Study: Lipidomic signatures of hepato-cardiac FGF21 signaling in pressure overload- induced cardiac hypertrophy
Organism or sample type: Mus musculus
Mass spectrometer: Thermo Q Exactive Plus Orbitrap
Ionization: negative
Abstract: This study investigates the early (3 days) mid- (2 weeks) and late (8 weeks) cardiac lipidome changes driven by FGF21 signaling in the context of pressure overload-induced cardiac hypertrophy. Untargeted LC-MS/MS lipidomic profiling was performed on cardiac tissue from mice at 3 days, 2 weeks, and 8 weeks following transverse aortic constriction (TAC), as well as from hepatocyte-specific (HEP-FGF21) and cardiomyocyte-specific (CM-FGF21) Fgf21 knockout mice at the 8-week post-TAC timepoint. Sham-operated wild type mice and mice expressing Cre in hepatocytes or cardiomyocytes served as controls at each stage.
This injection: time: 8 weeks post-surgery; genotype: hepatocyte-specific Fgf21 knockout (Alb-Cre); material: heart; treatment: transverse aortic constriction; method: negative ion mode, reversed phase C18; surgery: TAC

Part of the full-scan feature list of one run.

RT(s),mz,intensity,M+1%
1142,269.151,6.8e4,-
1142,246.125,6.4e4,-
1142,240.099,6.0e4,-
1142,250.120,6.0e4,-
1142,276.136,5.8e4,-
1142,294.147,5.7e4,-
1143,158.892,2.6e5,-
1143,248.961,1.4e5,-
1143,169.097,1.2e5,-
1143,249.125,1.1e5,-
1143,316.949,8.4e4,-
1143,264.136,8.0e4,-
1143,175.050,6.8e4,-
1143,225.088,9.2e4,-
1144,188.997,1.0e5,-
1145,159.978,8.4e4,-
1146,233.930,2.0e5,-
1146,234.929,1.8e5,-
1146,156.980,1.3e5,-
1146,235.931,1.1e5,-
1147,159.974,3.0e5,10
1147,236.930,2.9e5,-
1147,230.931,1.7e5,-
1147,238.932,1.2e5,-
1147,232.929,1.1e5,-
1147,369.000,9.0e4,-
1149,163.886,2.8e5,-
1149,160.886,2.5e5,-
1149,160.973,7.9e4,-
1150,397.890,7.7e4,-
1151,381.945,7.6e4,-
1152,221.986,6.8e4,-
1152,236.002,5.9e4,-
1152,159.974,2.8e5,-
1152,340.941,1.7e5,-
1154,356.915,8.4e4,-
1154,185.910,6.4e4,-
1155,216.879,3.2e5,-
1155,160.885,2.9e5,-
1155,218.877,2.1e5,-
1155,222.840,1.1e5,-
1155,215.845,1.0e5,-
1155,312.887,8.5e4,24
1155,183.855,7.9e4,-
1157,243.953,1.6e5,-
1159,216.879,2.8e5,-
1160,178.858,6.7e4,-
1160,219.878,3.4e5,-
1160,216.879,2.7e5,-
1164,178.858,8.1e4,-
1165,243.906,2.1e5,-
1166,330.858,2.1e5,-
1172,219.878,3.2e5,-
1172,216.879,2.9e5,-
1172,172.097,2.1e5,-
1173,186.887,3.6e5,-
1176,158.885,3.8e5,-
1176,210.848,6.8e4,-
1177,155.886,3.2e5,-
1179,176.858,6.7e4,-
1180,186.887,3.8e5,-
1180,204.940,3.7e5,-
1182,180.972,1.3e5,-
1184,178.858,1.3e5,-
1187,204.940,2.9e5,-
1187,189.888,3.6e5,-
1187,176.858,6.5e4,-
1188,210.848,6.2e4,-
1196,330.858,2.6e5,-
1196,176.858,6.6e4,-
